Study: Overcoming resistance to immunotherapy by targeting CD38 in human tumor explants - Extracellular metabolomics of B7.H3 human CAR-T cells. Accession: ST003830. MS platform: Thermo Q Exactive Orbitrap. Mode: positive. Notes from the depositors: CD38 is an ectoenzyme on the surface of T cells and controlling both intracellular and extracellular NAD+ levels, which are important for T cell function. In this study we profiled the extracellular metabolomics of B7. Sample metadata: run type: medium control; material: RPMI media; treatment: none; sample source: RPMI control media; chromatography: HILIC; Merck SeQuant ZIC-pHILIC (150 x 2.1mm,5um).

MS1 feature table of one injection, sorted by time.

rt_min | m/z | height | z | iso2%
9.15 | 222.097 | 7.5e5 | - | -
9.15 | 383.116 | 6.7e5 | - | -
9.15 | 201.135 | 6.3e5 | - | -
9.15 | 301.075 | 5.3e5 | - | -
9.15 | 261.108 | 4.4e5 | - | -
9.17 | 165.051 | 1.8e6 | - | -
9.17 | 579.152 | 1.1e6 | - | -
9.17 | 143.019 | 7.2e5 | - | -
9.17 | 242.284 | 6.8e5 | - | -
9.17 | 555.223 | 6.6e5 | - | -
9.17 | 389.167 | 6.5e5 | - | -
9.17 | 578.155 | 6.3e5 | - | -
9.17 | 469.080 | 5.9e5 | - | -
9.17 | 950.932 | 5.7e5 | - | -
9.17 | 149.024 | 5.7e5 | - | -
9.17 | 367.150 | 5.1e5 | - | -
9.17 | 124.024 | 4.8e5 | - | -
9.17 | 274.104 | 4.5e5 | - | -
9.17 | 595.125 | 3.7e5 | - | -
9.19 | 302.135 | 1.5e6 | - | -
9.19 | 170.081 | 1.1e6 | - | -
9.19 | 189.124 | 8.4e5 | - | -
9.19 | 200.092 | 7.6e5 | - | -
9.19 | 158.154 | 5.0e5 | - | -
9.19 | 297.131 | 4.6e5 | - | -
9.19 | 130.098 | 4.3e5 | - | -
9.21 | 515.189 | 1.6e6 | - | -
9.21 | 342.140 | 1.5e6 | - | -
9.21 | 349.109 | 9.2e5 | - | -
9.21 | 286.151 | 8.2e5 | - | -
9.21 | 142.087 | 5.1e5 | - | -
9.23 | 185.033 | 3.0e6 | - | -
9.23 | 160.108 | 1.1e6 | - | -
9.25 | 152.032 | 3.4e6 | - | -
9.25 | 228.196 | 4.1e5 | - | -
9.25 | 85.052 | 4.1e5 | - | -
9.27 | 95.060 | 3.2e6 | - | -
9.27 | 357.108 | 2.7e6 | - | -
9.27 | 191.041 | 2.3e6 | - | -
9.27 | 228.098 | 8.8e5 | - | -
9.27 | 356.111 | 6.8e5 | - | -
9.27 | 315.128 | 6.5e5 | - | -
9.27 | 149.077 | 3.8e5 | - | -
9.29 | 147.125 | 2.8e6 | - | -
9.29 | 147.097 | 2.3e6 | - | -
9.29 | 147.088 | 1.7e6 | - | -
9.29 | 130.059 | 1.6e6 | - | -
9.29 | 130.067 | 1.3e6 | - | -
9.29 | 173.092 | 1.3e6 | - | -
9.29 | 111.044 | 1.0e6 | - | -
9.29 | 80.050 | 8.0e5 | - | -
9.29 | 337.097 | 7.8e5 | - | -
9.29 | 331.111 | 7.5e5 | - | -
9.29 | 209.077 | 5.3e5 | - | -
9.31 | 315.115 | 2.8e6 | 1 | -
9.31 | 110.060 | 1.8e6 | - | -
9.31 | 461.184 | 1.3e6 | - | -
9.31 | 112.039 | 1.3e6 | - | -
9.31 | 82.065 | 7.2e5 | - | -
9.32 | 140.071 | 2.5e6 | - | -
9.32 | 157.097 | 2.4e6 | - | -
9.32 | 164.092 | 9.6e5 | - | -
9.32 | 152.071 | 7.8e5 | - | -
9.32 | 103.087 | 6.5e5 | - | -
9.32 | 85.052 | 6.1e5 | - | -
9.34 | 190.119 | 3.1e6 | - | -
9.34 | 210.072 | 1.6e6 | - | -
9.34 | 293.145 | 1.2e6 | - | -
9.34 | 358.164 | 1.1e6 | - | -
9.34 | 211.108 | 8.9e5 | - | -
9.34 | 201.124 | 8.7e5 | - | -
9.34 | 169.097 | 7.6e5 | - | -
9.34 | 119.090 | 5.2e5 | - | -
9.34 | 91.735 | 3.6e5 | - | -
9.36 | 147.029 | 3.2e6 | - | -
9.36 | 130.010 | 2.9e6 | - | -
9.36 | 259.093 | 1.2e6 | - | -
9.36 | 199.108 | 8.0e5 | - | -
9.36 | 187.108 | 6.0e5 | - | -
9.38 | 139.087 | 1.7e6 | - | -
9.38 | 130.086 | 1.5e6 | - | -
9.38 | 317.095 | 1.2e6 | - | -
9.38 | 212.103 | 4.2e5 | - | -
9.38 | 107.061 | 4.1e5 | - | -
9.40 | 295.114 | 2.9e6 | - | -
9.40 | 74.060 | 2.5e6 | - | -
9.40 | 290.085 | 1.2e6 | - | -
9.40 | 269.063 | 9.2e5 | - | -
9.40 | 112.076 | 7.1e5 | - | -
9.40 | 185.129 | 5.1e5 | - | -
9.42 | 301.099 | 7.7e5 | - | -
9.42 | 129.074 | 6.3e5 | - | -
9.42 | 127.087 | 6.1e5 | - | -
9.42 | 194.129 | 6.0e5 | - | -
9.42 | 156.114 | 5.9e5 | - | -
9.42 | 136.087 | 4.6e5 | - | -
9.44 | 100.087 | 3.2e6 | - | -
9.44 | 277.103 | 1.2e6 | - | -
9.44 | 261.145 | 8.0e5 | - | -
9.44 | 202.083 | 5.2e5 | - | -
9.44 | 134.118 | 4.1e5 | - | -
9.44 | 257.125 | 3.7e5 | - | -
9.46 | 88.039 | 2.2e6 | - | -
9.46 | 950.709 | 6.5e5 | - | -
9.46 | 321.156 | 4.3e5 | - | -
9.46 | 70.029 | 3.7e5 | - | -
9.48 | 74.024 | 1.6e6 | - | -
9.48 | 232.082 | 7.0e5 | - | -
9.48 | 196.057 | 6.8e5 | - | -
9.48 | 180.113 | 6.3e5 | - | -
9.48 | 112.112 | 3.8e5 | - | -
9.50 | 134.058 | 1.3e6 | - | -
9.50 | 157.061 | 1.3e6 | - | -
9.50 | 176.103 | 8.3e5 | - | -
9.50 | 298.040 | 4.5e5 | - | -
9.50 | 137.071 | 4.4e5 | - | -
9.52 | 454.111 | 3.1e6 | 1 | 11
9.52 | 231.098 | 2.8e6 | 1 | -
9.52 | 445.093 | 9.0e5 | - | -
9.52 | 287.084 | 7.8e5 | - | -
9.52 | 288.119 | 5.1e5 | - | -
9.52 | 233.124 | 5.0e5 | - | -
9.52 | 171.017 | 4.6e5 | - | -
9.52 | 199.072 | 4.0e5 | - | -
9.52 | 245.161 | 3.9e5 | - | -
9.52 | 264.119 | 3.8e5 | - | -
9.54 | 177.025 | 1.3e6 | - | -
9.54 | 219.134 | 9.6e5 | - | -
9.54 | 193.098 | 5.0e5 | - | -
9.54 | 151.087 | 3.6e5 | - | -
9.55 | 876.882 | 1.2e6 | 2 | -
9.55 | 89.071 | 7.0e5 | - | -
9.55 | 323.084 | 5.9e5 | - | -
9.57 | 263.087 | 2.1e6 | - | -
9.57 | 197.104 | 1.9e6 | 1 | -
9.57 | 198.076 | 3.9e5 | - | -
9.57 | 332.145 | 3.8e5 | - | -
9.57 | 879.358 | 3.6e5 | - | -
9.59 | 161.129 | 2.9e6 | 1 | -
9.59 | 246.109 | 1.5e6 | - | -
9.59 | 868.369 | 1.5e6 | 2 | -
9.59 | 164.067 | 1.4e6 | - | -
9.59 | 249.096 | 1.1e6 | - | -
9.59 | 189.087 | 6.0e5 | - | -
9.59 | 228.111 | 5.6e5 | - | -
9.59 | 245.077 | 4.6e5 | - | -
9.59 | 115.076 | 4.0e5 | - | -
9.59 | 248.124 | 3.7e5 | - | -
9.59 | 307.104 | 3.6e5 | - | -
9.61 | 144.077 | 2.8e6 | 1 | -
9.61 | 124.087 | 2.7e6 | 1 | -
9.61 | 274.104 | 2.2e6 | 1 | -
9.61 | 191.066 | 1.6e6 | - | -
9.61 | 228.196 | 9.3e5 | - | -
9.61 | 194.118 | 7.0e5 | - | -
9.61 | 320.145 | 6.6e5 | - | -
9.61 | 72.081 | 5.5e5 | - | -
9.61 | 162.083 | 5.4e5 | - | -
9.61 | 125.038 | 5.2e5 | - | -
9.61 | 204.111 | 5.0e5 | - | -
9.63 | 267.098 | 2.6e6 | - | -
9.63 | 120.045 | 1.5e6 | - | -
9.63 | 206.114 | 1.3e6 | - | -
9.63 | 148.097 | 7.5e5 | - | -
9.63 | 213.087 | 5.3e5 | - | -
9.63 | 209.104 | 4.0e5 | - | -
9.63 | 156.066 | 3.6e5 | - | -
9.65 | 210.088 | 1.4e6 | - | -
9.65 | 299.135 | 7.2e5 | - | -
9.65 | 181.109 | 5.6e5 | - | -
9.65 | 179.082 | 4.7e5 | - | -
9.65 | 227.105 | 3.7e5 | - | -
9.67 | 158.154 | 8.2e5 | - | -
9.67 | 218.114 | 5.4e5 | - | -
9.67 | 213.048 | 5.3e5 | - | -
9.67 | 326.108 | 4.3e5 | - | -
9.67 | 188.056 | 3.7e5 | - | -
9.69 | 324.068 | 1.4e6 | - | -
9.69 | 97.029 | 9.1e5 | - | -
9.69 | 212.104 | 6.7e5 | - | -
9.69 | 219.098 | 6.0e5 | - | -
9.69 | 212.140 | 3.8e5 | - | -
9.71 | 126.055 | 3.2e6 | - | -
9.71 | 302.098 | 1.5e6 | - | -
9.71 | 391.174 | 1.2e6 | - | -
9.71 | 127.039 | 1.1e6 | - | -
9.71 | 145.050 | 9.1e5 | - | -
9.71 | 268.093 | 8.2e5 | - | -
9.71 | 115.039 | 5.9e5 | - | -
9.71 | 156.084 | 5.7e5 | - | -
9.71 | 912.800 | 5.3e5 | - | -
9.71 | 186.088 | 5.2e5 | - | -
9.71 | 317.146 | 4.7e5 | - | -
9.71 | 156.083 | 4.5e5 | - | -
9.71 | 163.073 | 4.4e5 | - | -
9.71 | 343.190 | 3.8e5 | - | -
9.71 | 96.045 | 3.8e5 | - | -
9.71 | 152.034 | 3.6e5 | - | -
9.73 | 305.146 | 3.5e6 | 1 | -
9.73 | 175.119 | 1.9e6 | - | -
